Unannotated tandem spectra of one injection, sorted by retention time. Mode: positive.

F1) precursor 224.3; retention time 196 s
mz,intensity
114.1,999
224.4,669
142.1,533
224.4,353
93.2,343
165.2,222
160.1,210
132.1,163
121.2,160
79.1,113

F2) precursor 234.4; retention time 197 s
mz,intensity
234.4,999
174.3,183
202.3,129
110.2,117
202.3,84
234.3,77
128.2,69
234.4,66
116.2,45
152.2,39

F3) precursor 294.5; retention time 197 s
mz,intensity
294.5,999
294.5,288
276.4,104
294.4,93
277.4,50
173.5,37
96.2,36
263.4,35
220.4,33
230.4,30

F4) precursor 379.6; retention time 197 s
mz,intensity
250.3,999
232.3,782
251.3,193
379.6,158
379.5,148
233.3,120
379.6,86
105.1,61
71.2,60
204.3,47

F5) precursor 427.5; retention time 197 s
mz,intensity
427.5,999
269.4,352
271.4,186
129.2,122
85.2,109
101.2,96
111.2,86
427.6,82
173.5,82
71.2,76

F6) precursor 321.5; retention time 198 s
mz,intensity
321.5,999
321.5,316
303.4,258
289.4,106
229.3,82
321.5,62
259.4,52
321.4,51
275.4,45
247.4,41

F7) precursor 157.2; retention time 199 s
mz,intensity
93.2,999
97.2,980
139.2,887
79.1,538
111.2,455
121.2,306
95.1,136
91.1,114
157.2,94
69.1,88

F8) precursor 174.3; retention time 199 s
mz,intensity
139.2,999
157.2,652
93.2,523
97.2,497
111.2,351
79.1,215
121.2,153
174.3,94
69.1,49
114.2,43

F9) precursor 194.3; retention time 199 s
mz,intensity
194.3,999
135.2,221
194.3,174
162.2,145
194.3,125
176.3,82
112.1,69
58.1,68
130.1,49
149.2,48

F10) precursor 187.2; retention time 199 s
mz,intensity
156.2,999
187.3,793
169.2,702
174.2,630
113.2,320
124.2,205
130.1,171
81.2,167
187.2,154
151.2,149

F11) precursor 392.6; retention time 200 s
mz,intensity
392.6,999
149.2,882
392.6,745
150.2,547
392.5,144
71.2,138
375.5,138
167.2,137
392.6,91
375.5,79

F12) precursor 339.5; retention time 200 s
mz,intensity
339.5,999
339.5,563
321.5,216
173.5,165
322.4,152
339.6,134
339.5,126
307.4,124
303.4,99
321.4,86

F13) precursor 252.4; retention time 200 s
mz,intensity
252.4,999
252.4,217
252.4,116
234.3,100
238.3,42
234.4,41
252.4,40
192.3,34
126.1,32
252.3,28

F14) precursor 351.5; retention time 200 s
mz,intensity
325.5,999
212.3,344
321.4,331
184.3,285
307.5,245
335.5,197
167.2,175
195.3,121
308.5,101
335.5,86

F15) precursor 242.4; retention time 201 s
mz,intensity
132.1,999
160.1,824
242.4,706
116.1,503
61.1,489
242.4,331
149.2,327
242.4,307
242.4,289
93.2,271

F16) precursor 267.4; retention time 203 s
mz,intensity
267.4,999
249.4,333
267.4,278
231.3,237
136.2,153
196.3,153
203.3,128
173.5,88
179.2,85
235.3,70

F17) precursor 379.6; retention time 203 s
mz,intensity
250.3,999
232.3,856
251.3,202
379.5,196
379.6,160
233.3,110
379.6,87
71.2,86
105.1,63
361.5,50

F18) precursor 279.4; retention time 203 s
mz,intensity
279.4,999
279.4,421
219.3,385
149.2,218
201.2,122
261.4,118
279.4,98
247.4,76
219.3,31
103.1,30

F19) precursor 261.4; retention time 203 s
mz,intensity
72.2,999
132.2,709
84.1,388
244.4,147
261.4,125
184.3,112
130.2,102
198.3,92
170.3,78
55.1,38

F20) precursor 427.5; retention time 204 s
mz,intensity
427.5,999
269.4,342
271.4,180
129.2,161
101.2,103
111.2,99
85.2,83
147.2,82
427.6,70
299.4,68

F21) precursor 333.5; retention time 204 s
mz,intensity
333.5,999
315.4,298
333.5,208
86.1,193
125.2,191
202.3,172
83.1,153
128.2,142
111.2,128
301.4,126

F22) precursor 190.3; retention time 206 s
mz,intensity
149.2,999
173.3,264
190.3,247
127.2,224
167.2,209
190.3,148
121.1,144
106.1,94
190.3,85
81.2,79

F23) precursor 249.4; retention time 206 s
mz,intensity
231.3,999
249.4,491
216.3,170
203.3,115
188.3,112
249.4,24

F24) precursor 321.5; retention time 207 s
mz,intensity
321.5,999
289.4,626
321.5,241
303.4,186
229.3,119
230.3,112
173.5,75
321.4,68
261.4,55
303.4,51

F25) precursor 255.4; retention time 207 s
mz,intensity
98.2,999
255.4,956
195.3,290
255.4,235
70.1,145
130.2,126
173.5,65
95.2,53
238.3,51
57.1,51

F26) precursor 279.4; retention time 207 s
mz,intensity
279.4,999
279.4,479
219.3,378
149.2,240
247.4,169
261.4,102
279.4,96
173.5,46
229.3,44
219.3,43

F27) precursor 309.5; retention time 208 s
mz,intensity
309.5,999
59.1,516
309.5,401
291.4,228
277.4,175
292.4,130
292.4,105
173.5,82
309.4,80
231.3,69

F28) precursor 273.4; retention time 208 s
mz,intensity
255.4,999
98.2,387
130.2,338
70.1,143
195.3,131
84.1,125
241.4,77
273.4,66
273.4,51
116.2,48

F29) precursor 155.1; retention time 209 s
mz,intensity
114.2,999
73.0,267
114.1,267
91.0,237
132.1,177
155.3,121
155.2,110
73.1,75
81.2,70
95.1,69

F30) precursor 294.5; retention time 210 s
mz,intensity
103.1,999
279.4,839
173.5,760
278.4,539
265.4,380
237.4,359
280.4,359
264.3,346
236.4,320
278.4,317

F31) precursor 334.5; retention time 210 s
mz,intensity
334.5,999
334.5,491
334.5,147
316.5,99
86.1,96
321.4,89
125.2,86
256.4,74
83.1,71
128.2,67

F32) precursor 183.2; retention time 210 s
mz,intensity
114.1,999
132.1,563
138.2,245
183.3,225
73.0,217
160.1,175
57.0,153
123.2,144
119.1,123
142.1,115

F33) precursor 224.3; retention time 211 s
mz,intensity
114.1,999
224.4,667
224.4,644
142.1,527
93.2,357
165.2,250
160.1,247
132.1,175
121.2,166
79.1,127

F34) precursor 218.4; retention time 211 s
mz,intensity
114.2,999
218.4,321
200.3,281
177.1,174
218.4,158
132.2,146
96.2,112
69.1,101
115.1,89
218.3,86

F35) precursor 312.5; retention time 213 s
mz,intensity
312.5,999
312.5,797
312.5,228
91.1,222
173.5,162
295.4,140
281.4,107
312.6,100
253.4,96
70.1,93

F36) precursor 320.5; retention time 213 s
mz,intensity
320.5,999
320.5,600
320.5,594
289.4,588
302.4,168
303.4,117
230.4,94
230.3,87
279.4,84
229.3,58

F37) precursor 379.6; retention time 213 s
mz,intensity
250.3,999
232.3,855
379.6,232
379.5,231
251.3,190
233.3,121
124.2,75
71.2,63
173.5,61
105.1,53

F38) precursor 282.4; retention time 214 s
mz,intensity
282.4,999
282.5,248
282.4,140
282.4,134
208.3,58
264.4,58
282.5,47
173.5,46
264.4,46
265.4,30

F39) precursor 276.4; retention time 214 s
mz,intensity
276.4,999
276.5,326
113.2,262
276.4,179
85.1,122
241.3,53
181.3,53
129.2,53
131.2,48
258.4,48

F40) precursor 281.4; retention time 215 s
mz,intensity
281.4,999
147.2,269
281.5,102
281.4,79
264.4,64
263.4,55
281.4,48
249.4,46
204.3,39
173.5,34

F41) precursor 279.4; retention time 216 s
mz,intensity
279.4,999
279.4,829
219.3,337
149.2,207
261.4,181
279.4,121
201.2,114
247.4,99
177.2,71
229.3,68

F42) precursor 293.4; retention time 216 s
mz,intensity
293.4,999
275.4,255
293.4,183
231.4,131
293.5,112
261.4,66
233.3,52
164.2,50
249.4,49
276.4,45

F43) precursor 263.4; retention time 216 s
mz,intensity
263.4,999
213.3,401
231.3,321
245.4,252
158.3,206
216.3,197
144.2,111
174.3,85
70.1,78
263.4,75

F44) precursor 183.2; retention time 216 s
mz,intensity
114.1,999
132.1,210
142.1,208
57.0,165
123.2,140
73.0,121
119.1,93
124.2,88
95.2,81
91.0,76

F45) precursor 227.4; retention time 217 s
mz,intensity
100.2,999
227.4,413
209.4,215
55.1,104
83.2,71

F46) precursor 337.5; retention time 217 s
mz,intensity
337.5,999
337.5,889
337.6,269
173.5,192
320.4,184
305.4,179
319.4,169
168.2,91
305.5,88
306.4,81

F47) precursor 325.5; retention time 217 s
mz,intensity
325.5,999
325.5,954
136.2,589
307.4,350
308.4,279
325.5,274
162.2,262
293.4,252
102.2,169
93.1,138

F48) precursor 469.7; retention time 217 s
mz,intensity
469.7,999
173.5,328
453.6,184
469.6,172
435.5,157
417.5,139
173.5,121
452.6,102
435.6,94
407.5,93

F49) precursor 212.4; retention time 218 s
mz,intensity
212.4,999
138.3,588
84.2,157
212.3,62
180.3,26
173.5,17
152.2,15
212.3,14
194.3,13
152.3,13

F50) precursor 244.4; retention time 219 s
mz,intensity
244.4,999
170.3,387
244.4,336
107.2,311
244.4,293
181.3,270
149.2,195
121.2,191
195.3,179
126.1,166

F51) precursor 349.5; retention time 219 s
mz,intensity
331.5,999
349.5,799
303.4,417
349.5,383
332.5,166
349.6,93
229.3,91
257.3,75
271.4,71
304.4,67

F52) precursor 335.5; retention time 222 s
mz,intensity
188.3,999
174.2,915
128.2,370
102.2,337
146.2,241
59.1,143
335.5,140
100.2,87
86.1,77
114.2,76

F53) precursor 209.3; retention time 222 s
mz,intensity
59.1,999
103.2,474
89.1,336
133.2,112
209.3,84
209.3,76
191.3,63
85.0,44
209.4,41
209.3,32

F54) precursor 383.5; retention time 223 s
mz,intensity
383.5,999
351.5,705
365.5,165
319.4,163
333.4,109
383.6,104
291.4,101
275.4,99
383.7,91
352.5,83

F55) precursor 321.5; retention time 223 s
mz,intensity
321.5,999
321.5,221
289.4,206
303.4,174
201.3,93
321.4,83
173.5,65
231.4,62
261.4,59
219.3,49

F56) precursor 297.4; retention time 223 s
mz,intensity
297.4,999
196.3,806
280.4,378
136.2,375
297.5,363
179.2,295
74.1,287
279.4,258
237.4,189
173.5,166

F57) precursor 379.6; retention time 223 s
mz,intensity
250.3,999
232.3,844
379.5,307
379.6,233
251.3,151
233.3,128
188.3,67
105.1,66
180.3,63
71.2,63

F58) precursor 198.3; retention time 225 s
mz,intensity
198.3,999
166.3,957
120.2,810
198.3,613
138.2,494
198.4,411
113.1,256
180.3,247
124.2,236
180.2,222

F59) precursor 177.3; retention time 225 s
mz,intensity
177.3,999
162.3,149
177.3,119
121.2,83
149.2,83
115.1,50
105.2,47
177.3,46
135.2,42
56.0,38

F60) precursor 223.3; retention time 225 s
mz,intensity
117.2,999
59.1,611
114.1,175
132.1,111
87.1,111
160.1,103
223.4,101
89.1,73
142.1,67
209.3,59

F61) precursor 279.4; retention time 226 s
mz,intensity
279.4,999
279.4,862
219.3,348
261.4,267
279.4,226
149.2,184
248.3,99
201.2,96
247.4,80
262.4,54

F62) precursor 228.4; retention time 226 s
mz,intensity
228.4,999
136.2,353
154.3,248
119.2,226
210.4,195
133.2,171
228.3,161
228.4,121
122.2,112
228.3,90

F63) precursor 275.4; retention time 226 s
mz,intensity
176.3,999
72.2,578
144.2,398
116.2,291
275.4,253
84.1,198
275.4,105
257.4,84
158.2,70
275.4,68

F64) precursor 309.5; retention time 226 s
mz,intensity
309.5,999
309.5,370
59.1,315
291.4,223
277.4,166
292.4,160
309.4,114
259.4,83
245.3,82
123.2,75

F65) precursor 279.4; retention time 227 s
mz,intensity
279.4,999
279.4,929
219.3,484
261.4,243
279.4,240
149.2,185
247.4,113
248.3,73
279.5,61
219.3,60

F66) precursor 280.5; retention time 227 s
mz,intensity
280.5,999
280.4,359
248.3,284
280.4,241
280.4,125
280.5,97
280.4,92
262.4,62
220.3,54
262.4,51

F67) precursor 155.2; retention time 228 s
mz,intensity
114.2,999
111.2,943
81.2,716
155.2,657
83.1,440
109.2,411
129.2,301
73.0,294
137.2,286
114.1,277

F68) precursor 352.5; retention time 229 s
mz,intensity
352.6,999
352.5,732
335.5,243
352.5,199
321.4,113
173.5,111
335.5,102
120.2,81
293.4,79
232.3,73

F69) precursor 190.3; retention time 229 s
mz,intensity
173.3,999
137.2,987
109.2,465
81.2,353
155.2,343
149.2,336
111.2,202
127.2,195
162.2,182
120.2,119

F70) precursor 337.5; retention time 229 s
mz,intensity
337.5,999
337.5,195
305.4,136
319.4,91
261.4,78
247.4,75
275.4,71
161.3,70
337.6,69
173.5,32

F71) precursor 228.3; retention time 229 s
mz,intensity
122.2,999
182.3,668
228.4,621
228.3,482
136.2,248
95.2,193
154.3,179
119.2,165
210.4,135
133.2,132

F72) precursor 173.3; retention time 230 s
mz,intensity
109.2,999
137.2,890
81.2,834
111.2,307
127.2,213
155.2,169
173.3,127
79.1,112
83.1,103
67.1,102

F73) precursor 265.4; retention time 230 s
mz,intensity
265.4,999
265.4,562
247.4,446
237.4,236
247.4,224
203.3,154
233.3,147
219.3,143
174.3,141
205.3,94

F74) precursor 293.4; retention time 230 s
mz,intensity
293.4,999
293.5,308
179.3,146
275.4,141
206.3,93
293.4,91
261.4,80
243.4,50
233.4,47
215.3,44

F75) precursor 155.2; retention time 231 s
mz,intensity
97.2,999
139.2,807
93.2,767
79.1,467
111.2,446
111.2,278
121.2,257
55.1,166
69.1,163
67.1,153

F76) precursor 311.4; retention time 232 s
mz,intensity
124.2,999
311.4,622
235.3,495
311.5,465
279.4,310
161.3,129
311.5,124
135.2,119
138.2,106
293.4,105

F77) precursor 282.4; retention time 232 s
mz,intensity
282.4,999
282.5,206
282.4,164
264.4,119
264.4,91
241.4,59
131.2,57
220.3,55
208.3,55
130.2,54

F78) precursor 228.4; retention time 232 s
mz,intensity
122.2,999
182.3,675
228.3,459
228.4,327
95.2,183
150.2,121
136.2,109
80.1,98
228.3,81
119.2,80

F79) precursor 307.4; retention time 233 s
mz,intensity
307.4,999
275.4,710
307.5,464
113.2,268
257.3,222
115.2,209
247.4,107
71.1,91
307.5,88
289.4,82

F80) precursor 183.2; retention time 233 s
mz,intensity
114.1,999
183.3,385
165.3,232
123.2,215
142.1,164
132.1,159
57.0,151
73.0,130
119.1,110
95.2,79

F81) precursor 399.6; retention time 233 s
mz,intensity
399.6,999
181.3,349
129.2,332
164.3,310
365.5,280
225.3,228
195.3,220
111.2,212
354.5,196
173.5,171

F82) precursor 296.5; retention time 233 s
mz,intensity
296.5,999
296.5,213
296.6,195
296.4,163
279.4,69
173.5,62
296.4,59
296.5,58
211.2,43
278.5,39

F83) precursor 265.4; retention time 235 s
mz,intensity
265.4,999
247.4,779
219.4,464
72.2,233
265.4,169
248.4,47
177.3,46
233.3,44
247.4,44
178.3,38

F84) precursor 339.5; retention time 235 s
mz,intensity
339.5,999
307.4,527
339.5,289
289.4,185
321.5,183
275.4,113
308.4,81
261.4,72
231.3,67
229.3,65

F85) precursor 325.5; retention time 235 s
mz,intensity
136.2,999
153.3,677
278.4,497
325.5,493
325.5,283
218.3,255
155.2,179
250.4,169
325.5,149
307.5,147

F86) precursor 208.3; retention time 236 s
mz,intensity
208.3,999
190.3,576
85.0,440
148.3,202
176.3,180
162.3,170
103.1,109
144.1,100
194.3,97
208.3,93

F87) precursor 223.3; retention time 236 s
mz,intensity
136.2,999
114.1,657
146.2,586
118.2,497
113.1,453
142.1,430
174.2,403
94.2,384
223.4,358
88.1,350

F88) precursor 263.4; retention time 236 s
mz,intensity
263.4,999
245.4,944
263.4,212
217.3,163
263.4,122
231.3,89
202.3,87
230.3,66
246.4,58
203.3,42

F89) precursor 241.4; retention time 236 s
mz,intensity
130.2,999
70.1,699
84.1,671
241.4,267
181.3,244
209.3,168
241.4,139
132.1,93
160.1,89
223.3,64

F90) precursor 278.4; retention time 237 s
mz,intensity
278.4,999
278.5,524
278.5,153
219.3,135
278.4,69
166.3,66
169.2,65
218.3,51
246.4,48
201.2,44

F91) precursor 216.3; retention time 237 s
mz,intensity
99.1,999
181.3,373
163.2,208
199.3,193
71.1,147
216.3,135
135.2,91
105.1,79
216.4,72
170.3,63

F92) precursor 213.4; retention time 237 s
mz,intensity
115.2,999
213.4,982
153.2,190
153.2,106
99.1,106
173.5,103
150.1,103
107.2,102
93.2,100
132.1,96

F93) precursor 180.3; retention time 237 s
mz,intensity
164.3,999
114.1,386
149.2,106
140.1,90
154.2,65
117.1,65
132.1,55
164.2,52
142.1,49
160.1,43

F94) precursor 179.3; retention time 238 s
mz,intensity
59.1,999
103.2,409
115.1,233
151.2,170
173.5,163
179.3,145
179.3,139
137.2,133
105.2,132
173.5,126

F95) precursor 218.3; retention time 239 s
mz,intensity
144.2,999
84.1,615
116.2,404
98.2,197
158.2,144
218.4,125
176.3,100
186.3,74
56.1,58
115.1,40

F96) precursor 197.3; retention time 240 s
mz,intensity
99.1,999
105.1,312
71.1,298
74.2,262
163.2,214
135.2,203
115.1,183
181.3,160
93.2,135
139.2,120

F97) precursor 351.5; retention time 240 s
mz,intensity
351.5,999
351.5,501
333.5,174
319.4,150
351.5,142
351.6,137
177.3,126
120.2,92
334.5,87
173.5,84

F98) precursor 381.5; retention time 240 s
mz,intensity
381.5,999
381.6,491
381.5,391
363.5,273
364.5,211
173.5,186
363.5,151
349.5,142
349.4,124
244.3,123

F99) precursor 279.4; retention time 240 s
mz,intensity
279.4,999
279.4,896
219.3,302
279.4,298
261.4,233
247.4,188
149.2,162
201.2,102
177.3,81
233.4,74

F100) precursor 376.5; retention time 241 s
mz,intensity
376.6,999
376.6,545
376.5,128
173.5,96
359.5,90
323.4,87
341.5,81
359.5,76
341.4,47
335.5,47

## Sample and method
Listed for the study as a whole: Synechococcus, environmental samples
Acquired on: Orbitrap ID-X
Extract: PPL solid-phase extraction
Method: Orbitrap ID-X, positive mode, MS2
Dataset: DOM Interlab-LCMS 2021 - lab13
